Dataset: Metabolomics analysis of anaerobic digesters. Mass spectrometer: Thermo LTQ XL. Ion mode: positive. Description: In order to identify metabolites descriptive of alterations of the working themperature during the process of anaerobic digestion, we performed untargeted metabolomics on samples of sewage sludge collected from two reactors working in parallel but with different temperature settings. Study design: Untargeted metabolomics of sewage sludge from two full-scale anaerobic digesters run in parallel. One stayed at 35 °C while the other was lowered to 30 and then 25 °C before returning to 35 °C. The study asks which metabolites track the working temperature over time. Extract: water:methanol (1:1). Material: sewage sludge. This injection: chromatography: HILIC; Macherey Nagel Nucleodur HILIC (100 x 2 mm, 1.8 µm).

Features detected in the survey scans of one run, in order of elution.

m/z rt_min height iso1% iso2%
328.321 7.70 1.1e4 - -
336.191 7.70 9.3e3 - -
344.254 7.72 3.9e4 - -
140.001 7.73 7.5e4 - -
164.106 7.73 3.6e4 - -
289.256 7.73 9.1e3 - -
740.464 7.75 1.4e4 - -
60.044 7.76 3.8e5 - -
81.044 7.76 1.1e4 - -
610.487 7.76 9.8e3 - -
389.713 7.78 1.3e4 - -
360.237 7.78 8.7e3 - -
151.096 7.78 8.0e3 - -
164.107 7.79 3.4e4 - -
459.351 7.81 1.0e4 - -
79.989 7.82 4.3e5 2 5
64.015 7.82 2.0e5 - -
232.190 7.82 1.4e4 - -
81.044 7.82 1.1e4 - -
325.073 7.82 1.0e4 - -
74.096 7.84 5.8e4 - -
338.752 7.84 1.7e4 - -
160.108 7.84 1.1e4 - -
265.154 7.85 2.6e4 - -
654.515 7.85 9.6e3 - -
364.091 7.85 8.1e3 - -
60.044 7.87 4.0e5 - -
346.739 7.87 1.8e4 - -
356.352 7.87 1.2e4 - -
201.026 7.87 8.1e3 - -
164.117 7.88 1.7e4 - -
411.726 7.88 1.6e4 61 -
438.379 7.88 8.2e3 - -
178.122 7.90 1.8e4 - -
120.966 7.90 1.2e4 - -
401.261 7.91 3.7e4 36 -
95.060 7.91 1.2e4 - -
482.404 7.91 1.1e4 - -
368.752 7.93 4.9e4 52 -
267.171 7.93 1.0e4 - -
295.165 7.94 2.6e4 - -
419.276 7.94 1.1e4 - -
164.106 7.96 3.2e4 - -
358.287 7.96 2.9e4 - -
180.138 7.96 1.2e4 - -
83.060 7.96 1.1e4 - -
164.120 7.96 1.0e4 - -
97.076 7.96 9.6e3 - -
288.118 7.96 8.5e3 - -
263.142 7.97 3.7e4 - -
655.486 7.97 8.5e3 - -
64.015 8.00 2.2e5 - -
192.141 8.00 3.2e4 - -
109.076 8.00 2.1e4 - -
483.312 8.00 1.4e4 - -
286.122 8.00 1.2e4 - -
155.087 8.00 8.1e3 - -
245.186 8.02 4.2e5 8 -
202.180 8.02 4.3e4 - -
390.765 8.02 4.3e4 - -
380.301 8.02 4.1e4 53 -
391.267 8.02 3.5e4 - -
454.346 8.02 1.6e4 - -
463.302 8.02 1.5e4 - -
146.094 8.02 1.4e4 - -
267.134 8.02 1.2e4 - -
382.778 8.02 1.2e4 - -
366.202 8.02 1.2e4 - -
87.091 8.02 9.3e3 - -
60.044 8.03 3.6e5 - -
444.204 8.05 9.2e3 - -
199.180 8.05 8.2e3 - -
453.343 8.06 1.1e5 61 -
472.316 8.06 6.5e4 55 -
423.274 8.06 4.1e4 47 -
500.380 8.06 2.0e4 - -
433.740 8.06 1.5e4 - -
59.061 8.08 2.8e4 - -
138.091 8.08 2.5e4 - -
434.242 8.08 1.5e4 - -
475.325 8.08 1.4e4 - -
442.327 8.08 1.1e4 - -
334.274 8.08 1.0e4 - -
67.029 8.08 9.1e3 - -
402.314 8.09 5.7e4 52 -
412.778 8.09 4.8e4 49 -
102.074 8.09 2.0e4 - -
404.791 8.09 1.8e4 - -
464.334 8.09 1.7e4 - -
309.181 8.09 1.2e4 - -
100.112 8.09 1.0e4 - -
419.723 8.09 9.9e3 - -
474.375 8.09 9.9e3 84 -
101.072 8.11 1.4e4 - -
405.770 8.11 8.4e3 - -
165.109 8.12 1.2e5 - -
316.223 8.14 2.6e4 - -
458.297 8.14 1.4e4 - -
281.149 8.14 1.0e4 - -
164.140 8.14 8.3e3 - -
415.291 8.15 1.4e4 - -
426.804 8.15 1.4e4 - -
249.126 8.15 1.0e4 - -
164.080 8.15 8.2e3 - -
60.044 8.17 3.6e5 - -
64.015 8.17 2.2e5 - -
424.326 8.17 6.2e4 32 -
434.791 8.17 3.7e4 - -
455.752 8.17 2.3e4 45 -
445.302 8.17 1.2e4 - -
442.311 8.17 1.0e4 - -
288.117 8.17 1.0e4 - -
445.288 8.18 4.4e4 42 -
192.141 8.18 2.6e4 - -
330.239 8.18 2.4e4 - -
409.259 8.18 2.0e4 28 -
507.328 8.18 1.1e4 - -
146.099 8.18 8.3e3 - -
73.076 8.18 8.3e3 - -
466.217 8.20 1.5e4 - -
441.738 8.20 1.3e4 - -
441.308 8.20 9.1e3 - -
102.074 8.21 1.4e4 - -
449.798 8.21 1.2e4 - -
435.293 8.23 1.8e4 - -
268.102 8.23 1.3e4 - -
446.340 8.24 4.6e4 39 -
237.123 8.24 2.6e4 - -
346.234 8.24 1.9e4 - -
419.724 8.24 1.1e4 - -
438.365 8.24 9.4e3 - -
456.804 8.26 3.3e4 65 -
166.113 8.26 1.1e4 - -
517.376 8.26 1.0e4 - -
107.055 8.26 8.4e3 - -
60.044 8.27 3.4e5 - -
286.107 8.27 1.2e4 - -
79.989 8.29 4.4e5 - -
326.067 8.29 1.2e4 - -
200.139 8.29 1.0e4 - -
431.773 8.29 9.1e3 - -
467.300 8.30 3.0e4 25 -
178.122 8.30 1.3e4 - -
478.267 8.30 9.4e3 - -
503.377 8.30 9.0e3 - -
364.091 8.30 9.0e3 - -
59.047 8.30 8.0e3 - -
478.817 8.32 3.0e4 49 -
468.352 8.32 2.9e4 - -
493.822 8.32 1.3e4 - -
471.810 8.32 1.2e4 - -
422.267 8.32 1.1e4 - -
455.753 8.32 8.9e3 - -
164.171 8.32 8.4e3 - -
164.049 8.32 8.3e3 - -
231.170 8.33 2.1e5 10 -
266.157 8.33 2.1e4 - -
431.286 8.33 1.1e4 - -
477.765 8.35 1.8e4 - -
467.803 8.35 1.7e4 - -
500.281 8.35 1.1e4 - -
483.357 8.35 8.1e3 - -
60.044 8.36 3.4e5 - -
468.855 8.36 1.8e4 - -
614.430 8.36 1.0e4 - -
98.975 8.36 1.0e4 - -
391.284 8.36 8.6e3 - -
350.207 8.38 1.2e4 - -
510.243 8.38 1.0e4 - -
212.087 8.38 9.8e3 - -
97.076 8.38 8.0e3 - -
164.107 8.39 3.1e4 - -
490.366 8.39 2.8e4 44 -
431.272 8.39 1.8e4 - -
178.125 8.39 1.6e4 - -
505.371 8.39 1.0e4 - -
504.382 8.39 8.1e3 - -
500.830 8.41 2.9e4 67 -
325.073 8.41 1.4e4 - -
164.116 8.41 1.2e4 - -
489.313 8.42 2.9e4 45 -
109.076 8.42 1.9e4 - -
107.055 8.42 1.4e4 - -
515.835 8.42 1.3e4 - -
243.287 8.42 1.2e4 - -
350.068 8.44 5.7e4 - -
249.126 8.44 1.2e4 - -
685.486 8.44 9.9e3 - -
82.970 8.44 8.1e3 - -
333.042 8.45 7.9e4 10 -
455.347 8.45 1.6e4 - -
523.344 8.45 1.2e4 - -
101.071 8.47 3.2e5 - -
64.015 8.47 2.4e5 - -
512.379 8.47 2.1e4 68 -
359.229 8.47 1.1e4 - -
306.264 8.47 1.0e4 - -
124.088 8.47 9.3e3 - -
60.044 8.48 3.4e5 - -
499.779 8.48 2.0e4 - -
521.791 8.48 1.8e4 - -
401.275 8.48 1.5e4 - -
104.992 8.48 1.2e4 - -
153.090 8.50 6.0e4 - -
522.843 8.50 2.5e4 - -
164.107 8.50 2.4e4 - -
286.120 8.50 1.5e4 - -
463.749 8.50 1.0e4 - -
511.326 8.51 2.0e4 101 -
330.264 8.51 1.4e4 - -
117.113 8.53 1.2e5 - -
453.286 8.53 1.6e4 65 -
559.862 8.53 8.4e3 - -
120.966 8.54 3.9e4 - -
544.856 8.54 2.2e4 - -
314.280 8.54 1.2e4 - -
534.391 8.54 1.2e4 70 -
522.292 8.54 9.3e3 - -
105.042 8.54 9.2e3 - -
475.298 8.57 1.9e4 45 -
302.207 8.59 3.4e4 - -
370.998 8.59 1.7e4 - -
205.097 8.60 3.1e4 - -
155.087 8.60 2.1e4 - -
286.108 8.60 1.5e4 - -
556.404 8.60 1.4e4 - -
336.192 8.60 1.1e4 - -
544.306 8.60 1.1e4 - -
566.869 8.60 1.0e4 - -
485.763 8.60 1.0e4 - -
532.256 8.60 9.6e3 - -
289.112 8.60 8.9e3 - -
533.841 8.62 1.4e4 - -
455.350 8.62 1.1e4 - -
64.015 8.65 2.5e5 2 -
326.066 8.65 1.5e4 - -
316.223 8.66 4.1e4 18 -
268.096 8.66 2.4e4 - -
60.057 8.66 1.3e4 - -
578.416 8.66 8.0e3 - -
332.218 8.68 3.0e4 - -
182.031 8.68 1.2e4 - -
60.044 8.69 3.8e5 - -
543.805 8.69 1.7e4 - -
81.044 8.69 9.3e3 - -
166.086 8.71 1.5e5 7 -
533.340 8.71 2.0e4 - -
519.324 8.71 1.4e4 - -
588.883 8.71 1.4e4 - -
120.080 8.71 9.1e3 - -
497.312 8.72 1.5e4 46 -
370.295 8.72 1.1e4 - -
273.030 8.72 9.3e3 - -
124.095 8.74 3.4e4 - -
253.085 8.74 1.8e4 - -
98.975 8.74 1.6e4 - -
566.319 8.74 9.8e3 - -
60.044 8.75 3.2e5 - -
217.154 8.75 5.6e4 - -
499.384 8.75 1.4e4 - -
555.855 8.75 1.4e4 - -
387.260 8.75 1.2e4 - -
146.094 8.75 1.1e4 - -
143.048 8.75 9.5e3 - -
254.157 8.75 8.2e3 - -
140.001 8.77 1.8e5 - -
130.108 8.78 2.2e4 - -
529.789 8.78 1.4e4 - -
318.202 8.80 2.2e4 - -
114.091 8.80 1.5e4 - -
60.044 8.81 3.5e5 - -
235.074 8.81 5.3e4 - -
565.818 8.81 1.7e4 - -
342.238 8.81 8.4e3 - -
129.102 8.81 8.0e3 - -
555.353 8.83 1.9e4 - -
577.366 8.83 1.6e4 - -
64.015 8.84 3.0e5 - -
126.021 8.84 2.9e4 - -
373.244 8.84 2.3e4 - -
204.141 8.84 1.8e4 - -
124.095 8.84 1.6e4 - -
576.282 8.84 9.8e3 - -
187.036 8.84 9.6e3 - -
164.105 8.86 2.0e4 - -
587.830 8.86 1.2e4 68 -
551.802 8.86 1.0e4 - -
60.057 8.87 1.4e4 - -
345.213 8.87 1.2e4 - -
98.975 8.87 1.2e4 - -
598.295 8.87 8.8e3 - -
83.060 8.90 9.9e3 - -
338.967 8.90 8.6e3 - -
330.042 8.90 8.3e3 - -
316.985 8.92 1.6e4 - -
599.380 8.92 1.5e4 - -
237.123 8.92 1.1e4 - -
541.337 8.92 1.0e4 - -
218.943 8.92 9.3e3 - -
140.001 8.93 2.3e5 - -
499.373 8.93 1.0e4 - -
610.345 8.93 9.7e3 - -
280.129 8.93 9.7e3 - -
382.028 8.93 8.2e3 - -
120.966 8.95 7.5e4 - -
286.124 8.95 1.1e4 - -
132.102 8.96 4.0e5 - -
98.975 8.96 9.9e3 - -
105.042 8.98 9.0e3 - -
64.015 8.99 3.4e5 - -
165.109 8.99 5.9e4 - -
81.988 8.99 4.4e4 - -
577.867 8.99 1.3e4 - -
153.032 8.99 1.1e4 - -
95.060 8.99 9.9e3 - -
207.159 9.01 9.2e3 - -
140.001 9.04 3.0e5 3 -
60.044 9.05 3.5e5 - -
233.149 9.05 7.7e4 13 -
178.125 9.05 1.7e4 - -
114.892 9.05 1.3e4 - -
389.239 9.05 1.1e4 - -
524.305 9.05 9.9e3 - -
162.148 9.08 1.7e4 - -
286.129 9.08 1.0e4 - -
181.028 9.10 2.0e5 - -
302.207 9.10 3.9e4 - -
325.073 9.10 3.7e4 - -
403.255 9.10 1.2e4 - -
237.979 9.10 1.1e4 - -
104.992 9.11 2.8e4 - -
112.895 9.11 2.5e4 - -
256.964 9.11 1.4e4 - -
247.166 9.11 1.1e4 - -
632.357 9.11 8.9e3 - -
585.362 9.11 8.5e3 - -
199.039 9.13 4.0e4 - -
286.106 9.13 2.1e4 - -
133.105 9.13 1.5e4 - -
243.287 9.13 1.2e4 - -
411.322 9.13 1.1e4 - -
304.186 9.13 9.4e3 - -
86.096 9.14 3.1e4 - -
294.929 9.14 2.9e4 - -
297.991 9.14 2.4e4 - -
455.347 9.14 2.1e4 - -
609.844 9.14 1.1e4 - -
286.102 9.14 9.3e3 - -
590.425 9.14 8.0e3 - -
165.109 9.16 6.1e4 - -
158.012 9.16 3.4e4 - -
567.328 9.16 2.4e4 - -
642.322 9.16 1.4e4 - -
643.407 9.16 1.2e4 - -
254.157 9.16 1.2e4 - -
204.141 9.17 2.2e4 - -
98.975 9.17 1.6e4 - -
319.136 9.19 1.5e4 - -
291.083 9.19 1.2e4 - -
132.102 9.20 3.4e5 - -
335.110 9.20 2.2e4 - -
155.087 9.20 1.4e4 - -
275.110 9.20 1.3e4 - -
241.049 9.20 1.2e4 - -
568.331 9.20 8.0e3 - -
192.141 9.22 6.0e4 - -
288.117 9.22 2.6e4 - -
335.109 9.22 2.4e4 - -
112.895 9.22 2.0e4 - -
60.349 9.22 9.6e3 - -
170.146 9.22 9.2e3 - -
60.044 9.23 4.0e5 - -
309.099 9.23 1.5e4 - -
631.858 9.23 1.2e4 - -
206.046 9.23 1.1e4 - -
64.015 9.25 4.4e5 2 -
203.139 9.25 1.4e5 - -
359.229 9.25 2.1e4 - -
179.035 9.26 1.4e4 - -
177.142 9.26 1.0e4 - -
306.264 9.26 9.3e3 - -
158.986 9.26 8.5e3 - -
384.082 9.28 2.2e4 - -
56.049 9.28 1.1e4 - -
60.044 9.29 3.4e5 - -
164.106 9.29 2.5e4 - -
278.955 9.31 2.6e4 - -
96.921 9.31 1.4e4 - -
182.081 9.32 3.0e4 - -
286.106 9.32 2.9e4 - -
200.018 9.32 1.1e4 - -
237.979 9.32 8.3e3 - -
200.027 9.34 8.8e3 - -
379.136 9.35 3.3e4 - -
363.163 9.37 1.6e4 - -
237.090 9.37 9.8e3 - -
223.108 9.37 9.0e3 - -
165.109 9.38 6.8e4 - -
348.053 9.38 1.6e4 - -
96.921 9.38 1.4e4 - -
